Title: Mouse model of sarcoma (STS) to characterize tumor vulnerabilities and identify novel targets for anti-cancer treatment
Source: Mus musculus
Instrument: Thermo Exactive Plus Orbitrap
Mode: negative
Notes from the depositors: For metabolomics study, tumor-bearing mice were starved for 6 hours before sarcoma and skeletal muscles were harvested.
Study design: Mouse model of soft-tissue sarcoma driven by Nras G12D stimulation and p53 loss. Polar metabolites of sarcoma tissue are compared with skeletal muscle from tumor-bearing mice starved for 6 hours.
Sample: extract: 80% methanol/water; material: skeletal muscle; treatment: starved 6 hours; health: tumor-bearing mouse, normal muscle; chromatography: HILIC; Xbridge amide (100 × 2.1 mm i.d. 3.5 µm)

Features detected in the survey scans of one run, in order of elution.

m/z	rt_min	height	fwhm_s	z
155.002	3.83	7.8e4	19	-
91.040	3.83	6.9e4	18	-
241.012	3.83	4.1e4	21	-
151.061	3.83	3.6e4	21	-
126.056	3.83	1.4e4	18	-
338.110	3.83	1.2e4	12	-
215.068	3.83	1.1e4	9	-
293.045	3.83	8.7e3	18	-
235.063	3.86	4.2e4	13	-
191.073	3.86	1.8e4	10	-
206.056	3.86	1.2e4	14	-
213.016	3.86	1.2e4	26	-
253.217	3.86	1.1e4	60	-
173.093	3.86	9.3e3	14	-
838.567	3.88	1.8e5	30	1
284.089	3.88	8.9e4	16	1
850.566	3.88	6.8e4	27	1
107.987	3.88	2.1e4	22	-
298.106	3.88	1.5e4	16	-
204.034	3.88	1.5e4	18	-
132.996	3.88	1.4e4	14	-
137.024	3.88	1.4e4	90	-
235.076	3.88	1.4e4	8	-
190.061	3.88	9.2e3	12	-
234.067	3.88	9.1e3	7	-
205.036	3.88	8.3e3	30	-
300.182	3.88	6.3e3	7	-
156.002	3.88	5.9e3	8	-
119.017	3.90	2.3e5	19	-
165.041	3.90	7.0e4	66	-
788.551	3.90	4.0e4	26	1
188.061	3.90	2.5e4	23	-
770.518	3.90	2.4e4	26	-
160.911	3.90	1.8e4	179	-
777.581	3.90	1.6e4	17	1
141.092	3.90	1.2e4	25	-
152.047	3.90	1.1e4	14	-
248.973	3.90	1.1e4	159	-
812.526	3.90	1.1e4	8	-
100.004	3.90	9.9e3	25	-
165.979	3.90	7.9e3	21	-
817.577	3.90	7.3e3	21	-
138.971	3.90	7.1e3	16	-
275.040	3.90	7.0e3	12	-
167.021	3.92	2.9e5	15	1
876.581	3.92	3.2e4	22	-
125.001	3.92	2.6e4	37	-
164.035	3.92	2.0e4	46	-
238.050	3.92	1.4e4	13	-
134.865	3.92	1.1e4	34	-
196.029	3.94	3.7e4	18	-
152.083	3.94	2.0e4	15	-
89.015	3.94	1.4e4	8	-
135.013	3.94	8.4e3	13	-
95.980	3.97	2.6e4	69	-
158.912	3.97	1.7e4	181	-
88.997	3.97	1.1e4	20	-
688.548	3.97	1.0e4	9	-
89.053	3.97	9.7e3	11	-
166.975	3.97	9.0e3	23	-
311.169	3.97	8.0e3	30	-
84.735	3.97	6.7e3	13	-
99.926	3.97	6.4e3	84	-
92.025	3.99	1.6e5	16	1
76.970	3.99	9.8e4	24	-
113.055	3.99	9.5e4	5	-
136.028	3.99	8.2e4	16	-
763.564	3.99	3.2e4	19	1
106.041	3.99	2.3e4	57	-
96.067	3.99	1.9e4	9	-
203.989	3.99	1.7e4	160	-
877.584	3.99	1.7e4	22	-
84.623	3.99	1.6e4	19	-
816.539	3.99	1.4e4	24	1
791.597	3.99	1.1e4	13	-
712.495	3.99	1.0e4	19	-
110.073	3.99	9.9e3	20	-
132.038	3.99	8.5e3	22	-
119.017	4.01	2.4e5	175	1
155.002	4.01	9.3e4	5	-
114.936	4.01	6.9e4	54	-
109.041	4.01	6.8e4	186	-
96.970	4.01	4.1e4	67	-
157.013	4.01	2.7e4	16	-
172.958	4.01	2.4e4	70	-
195.087	4.01	2.2e4	22	-
163.113	4.01	1.9e4	174	-
117.056	4.01	1.2e4	157	-
467.328	4.01	1.2e4	8	-
133.031	4.01	1.2e4	25	-
771.521	4.01	1.1e4	21	-
267.099	4.01	8.0e3	30	-
112.004	4.01	7.2e3	38	-
104.018	4.01	6.9e3	17	-
199.077	4.01	6.7e3	12	-
171.007	4.01	6.4e3	22	-
129.019	4.03	2.8e5	26	-
814.564	4.03	1.8e5	26	1
135.026	4.03	4.6e4	13	-
112.047	4.03	2.6e4	13	-
187.109	4.03	2.4e4	79	-
687.542	4.03	2.4e4	19	-
826.564	4.03	1.5e4	24	1
96.179	4.03	1.3e4	9	-
280.043	4.03	1.1e4	15	-
217.034	4.03	1.1e4	19	-
379.101	4.03	8.8e3	8	-
78.967	4.03	8.3e3	25	-
837.604	4.03	7.8e3	9	-
196.994	4.03	7.6e3	78	-
739.514	4.03	7.6e3	22	-
82.041	4.03	6.7e3	162	-
349.090	4.05	7.9e3	17	-
842.557	4.05	7.6e3	11	-
168.030	4.05	7.5e3	33	-
306.058	4.08	1.1e4	17	-
168.034	4.08	1.1e4	20	-
94.030	4.08	9.1e3	58	-
124.040	4.08	7.9e3	16	-
157.123	4.10	1.4e5	113	-
131.035	4.10	1.1e5	54	-
279.039	4.10	1.0e5	16	-
303.084	4.10	7.5e4	17	1
333.094	4.10	6.0e4	16	1
281.036	4.10	3.2e4	16	-
177.040	4.10	3.0e4	42	-
135.066	4.10	2.9e4	21	-
140.035	4.10	2.2e4	16	-
211.040	4.10	2.0e4	41	-
115.021	4.10	1.9e4	51	-
187.042	4.10	1.8e4	28	-
122.025	4.10	1.3e4	21	-
112.041	4.10	1.1e4	17	-
764.599	4.10	1.0e4	25	-
111.020	4.12	3.2e5	18	1
110.025	4.12	6.4e4	17	-
200.056	4.12	6.2e4	17	1
202.072	4.12	4.0e4	24	-
787.601	4.12	2.7e4	25	1
152.035	4.12	2.6e4	17	-
358.297	4.12	9.8e3	13	-
361.090	4.12	7.2e3	17	-
259.023	4.12	6.6e3	59	-
118.005	4.12	6.1e3	74	-
244.060	4.14	1.4e4	17	-
112.046	4.14	1.0e4	22	-
325.066	4.14	9.4e3	16	-
247.005	4.14	8.1e3	80	-
289.068	4.14	7.5e3	13	-
112.048	4.16	4.3e4	11	-
790.537	4.16	1.7e4	25	-
121.014	4.16	9.3e3	81	-
77.970	4.16	8.2e3	28	-
112.059	4.16	7.1e3	14	-
216.981	4.16	6.6e3	67	-
386.328	4.16	6.1e3	13	-
87.045	4.19	1.3e5	13	1
110.036	4.19	2.2e4	25	-
720.358	4.19	8.7e3	66	-
326.111	4.21	2.4e5	18	1
266.090	4.21	1.2e5	20	-
155.002	4.21	9.3e4	24	-
96.067	4.21	8.9e4	11	-
738.349	4.21	8.7e4	106	-
113.049	4.21	7.9e4	20	-
866.556	4.21	5.5e4	18	1
185.155	4.21	3.7e4	183	-
95.025	4.21	3.5e4	185	-
239.060	4.21	2.5e4	46	-
153.030	4.21	1.7e4	29	-
840.541	4.21	1.6e4	56	-
96.065	4.21	1.6e4	11	-
767.385	4.21	1.6e4	107	-
894.590	4.21	1.6e4	44	1
310.182	4.21	1.6e4	5	-
256.094	4.21	1.4e4	21	-
207.087	4.21	1.3e4	40	-
852.578	4.21	1.2e4	46	-
204.052	4.21	8.0e3	49	-
312.096	4.21	6.3e3	12	-
267.109	4.23	1.8e4	25	-
220.179	4.23	8.9e3	176	-
137.047	4.23	7.4e3	16	-
134.973	4.23	6.7e3	28	-
157.037	4.25	7.6e4	4	-
112.057	4.25	1.9e4	20	-
151.019	4.25	1.6e4	13	-
96.977	4.27	1.8e4	66	-
390.250	4.27	9.4e3	14	-
136.991	4.27	6.8e3	26	-
113.061	4.27	6.3e3	13	-
139.985	4.30	1.4e5	11	-
71.014	4.30	4.8e4	83	-
187.134	4.30	2.7e4	17	-
162.042	4.30	1.6e4	29	-
223.028	4.30	1.5e4	39	-
120.017	4.30	1.4e4	86	-
112.012	4.30	1.2e4	11	-
302.066	4.30	1.0e4	21	-
112.058	4.30	9.9e3	20	-
171.007	4.30	7.4e3	11	-
251.079	4.32	1.6e5	23	1
152.023	4.32	5.2e4	19	-
258.055	4.32	8.6e3	21	-
72.009	4.34	1.7e4	87	-
112.999	4.34	8.0e3	59	-
164.058	4.36	7.8e4	17	-
108.020	4.38	3.1e4	19	-
151.040	4.38	1.2e4	172	-
111.000	4.38	7.8e3	132	-
151.020	4.41	2.0e4	8	-
151.033	4.41	1.9e4	15	-
124.052	4.41	1.0e4	31	-
838.543	4.41	8.6e3	23	-
73.031	4.41	6.7e3	43	-
157.031	4.43	3.4e4	16	-
141.980	4.43	1.8e4	31	-
179.019	4.43	1.0e4	19	-
269.051	4.43	8.5e3	20	-
335.110	4.43	6.8e3	14	-
216.147	4.43	6.1e3	39	-
851.480	4.43	6.0e3	75	-
129.019	4.45	1.4e5	11	-
96.067	4.45	1.1e5	31	-
158.034	4.45	7.7e4	9	-
305.099	4.45	3.8e4	22	1
281.055	4.45	1.8e4	16	-
155.046	4.45	1.4e4	23	-
84.009	4.45	1.4e4	22	-
71.025	4.45	1.1e4	16	-
214.995	4.45	1.0e4	15	-
140.010	4.47	9.2e4	16	-
337.063	4.47	3.7e4	12	-
115.028	4.47	9.8e3	16	-
112.041	4.47	8.2e3	20	-
315.081	4.47	7.6e3	11	-
139.985	4.50	1.9e5	12	-
239.040	4.50	4.6e4	16	-
96.179	4.50	4.5e4	41	-
188.056	4.50	2.1e4	46	-
203.104	4.50	1.3e4	39	-
864.650	4.50	1.2e4	15	1
193.014	4.50	9.0e3	14	-
258.146	4.50	6.7e3	50	-
157.028	4.52	1.4e4	17	-
205.160	4.52	1.3e4	163	-
791.544	4.52	9.1e3	36	-
283.052	4.52	7.5e3	12	-
157.058	4.52	7.1e3	12	-
775.602	4.52	6.1e3	28	-
139.985	4.56	2.0e5	15	-
168.060	4.56	8.5e3	12	-
131.071	4.56	8.1e3	70	-
762.513	4.59	1.9e5	40	1
245.043	4.61	2.2e5	53	1
179.038	4.61	1.9e4	178	-
850.477	4.61	1.3e4	125	-
242.985	4.61	7.0e3	150	-
129.019	4.63	1.2e5	33	-
155.002	4.63	8.5e4	25	-
891.600	4.63	4.4e4	42	-
158.119	4.63	2.9e4	19	-
257.078	4.63	2.2e4	21	-
296.100	4.63	2.1e4	26	-
84.726	4.63	6.2e3	31	-
115.076	4.66	2.2e5	22	1
157.123	4.66	1.2e5	15	-
93.400	4.66	1.5e4	8	-
274.203	4.66	6.0e3	14	-
794.413	4.68	3.2e4	126	-
240.099	4.68	1.5e4	24	-
712.322	4.68	1.3e4	96	-
788.528	4.70	7.0e4	38	1
766.382	4.70	4.3e4	107	-
201.125	4.70	1.3e4	57	-
195.088	4.70	7.0e3	29	-
318.193	4.70	6.4e3	17	-
110.036	4.73	4.3e4	23	-
822.443	4.73	2.0e4	115	-
764.551	4.73	1.6e4	25	1
739.352	4.75	3.3e4	94	-
126.031	4.75	1.2e4	155	-
255.089	4.82	1.1e4	17	-
135.066	4.87	2.2e4	31	-
359.146	4.87	1.5e4	26	-
93.512	4.87	1.5e4	17	-
375.132	4.87	8.5e3	18	-
155.002	4.89	8.5e4	27	-
98.036	4.89	1.3e4	21	-
710.318	4.92	1.5e5	98	1
389.310	4.92	1.3e4	157	1
823.447	4.92	8.3e3	114	-
870.590	4.92	6.9e3	31	-
93.401	4.94	5.0e4	20	-
849.591	4.94	2.6e4	35	-
826.564	4.94	1.7e4	38	-
90.734	4.94	1.3e4	7	-
843.562	4.94	1.2e4	27	-
340.250	4.94	1.1e4	10	-
299.125	4.94	7.7e3	26	-
226.083	4.96	1.8e5	27	1
740.353	4.96	8.0e3	73	-
114.936	5.01	5.6e4	11	-
128.047	5.01	6.6e3	24	-
795.416	5.03	1.2e4	105	-
196.025	5.03	1.0e4	74	-
739.514	5.06	1.3e4	33	-
746.516	5.08	1.5e5	40	1
790.566	5.08	1.4e5	47	1
157.123	5.08	1.3e5	21	-
286.105	5.08	2.9e4	26	1
239.091	5.11	6.2e3	24	-
866.594	5.13	3.1e5	93	1
848.587	5.13	4.6e4	41	-
121.051	5.13	3.8e4	28	-
738.511	5.13	2.6e4	41	-
765.529	5.13	1.5e4	46	1
90.845	5.13	1.3e4	14	-
194.098	5.13	8.9e3	24	-
96.291	5.13	8.9e3	30	-
827.567	5.13	7.4e3	35	-
157.123	5.20	1.3e5	8	-
114.936	5.20	5.5e4	8	-
238.087	5.20	3.4e4	26	-
181.072	5.20	2.9e4	27	-
773.537	5.20	2.0e4	46	-
129.019	5.22	6.5e4	11	-
227.005	5.22	6.3e3	106	-
254.096	5.22	5.9e3	31	-
160.062	5.27	1.3e4	16	-
253.093	5.29	5.6e4	30	-
267.068	5.32	5.9e4	28	-
193.072	5.32	2.9e4	31	-
90.845	5.32	1.4e4	13	-
535.154	5.39	1.5e4	20	-
150.042	5.41	2.0e5	6	-
127.015	5.41	6.7e3	159	-
125.900	5.41	6.2e3	11	-
157.123	5.44	1.3e5	23	-
789.617	5.44	8.7e4	55	-
114.936	5.44	5.8e4	45	-
90.734	5.44	5.8e4	33	-
772.533	5.44	4.1e4	43	-
764.523	5.44	3.0e4	86	-
714.511	5.44	2.6e4	46	1
90.845	5.44	2.1e4	9	-
88.004	5.44	1.7e4	20	-
92.025	5.44	1.2e4	30	-
90.732	5.44	1.2e4	14	-
791.624	5.44	1.2e4	74	-
851.605	5.44	1.0e4	71	-
696.302	5.44	8.1e3	84	-
192.103	5.44	6.5e3	138	-
135.031	5.46	3.3e5	30	1
268.071	5.46	4.6e4	24	-
349.077	5.46	3.8e4	26	-
165.077	5.46	3.3e4	30	-
159.103	5.46	2.3e4	31	-
303.050	5.46	2.0e4	28	-
879.600	5.46	1.3e4	71	-
109.004	5.46	1.3e4	163	-
289.055	5.46	1.0e4	27	-
803.569	5.46	9.7e3	42	-
213.143	5.46	6.9e3	159	-
365.051	5.46	6.2e3	23	-
776.528	5.46	5.9e3	45	-
182.032	5.48	6.1e4	38	-
129.019	5.55	5.5e4	6	-
125.900	5.55	5.9e3	25	-
150.042	5.58	3.1e5	11	1
133.016	5.58	2.6e4	17	-
802.565	5.58	1.8e4	53	-
90.845	5.58	1.7e4	10	-
171.020	5.58	8.7e3	145	-
93.046	5.60	7.5e4	16	1
790.620	5.60	4.2e4	55	-
740.526	5.60	4.1e4	48	1
878.596	5.60	2.7e4	57	-
139.026	5.60	1.4e4	36	-
116.035	5.60	1.2e4	17	-
163.061	5.63	9.0e4	4	-
170.057	5.63	8.2e3	26	-
137.036	5.65	1.2e5	16	1
129.019	5.67	5.5e4	7	-
101.061	5.72	7.3e4	49	1
150.056	5.75	9.5e3	28	-
266.090	5.77	2.3e5	23	1
850.602	5.77	2.0e4	76	-
256.094	5.77	1.3e4	25	-
328.046	5.77	1.2e4	15	-
819.559	5.77	1.0e4	53	-
828.578	5.77	8.0e3	53	-
722.516	5.80	5.7e4	45	1
211.001	5.80	3.3e4	18	-
824.585	5.80	1.9e4	53	1
223.094	5.82	1.0e4	6	-
147.066	5.87	2.0e4	22	-
210.070	5.87	8.9e3	28	-
84.009	5.89	6.2e3	67	-
778.566	5.92	1.3e4	47	-
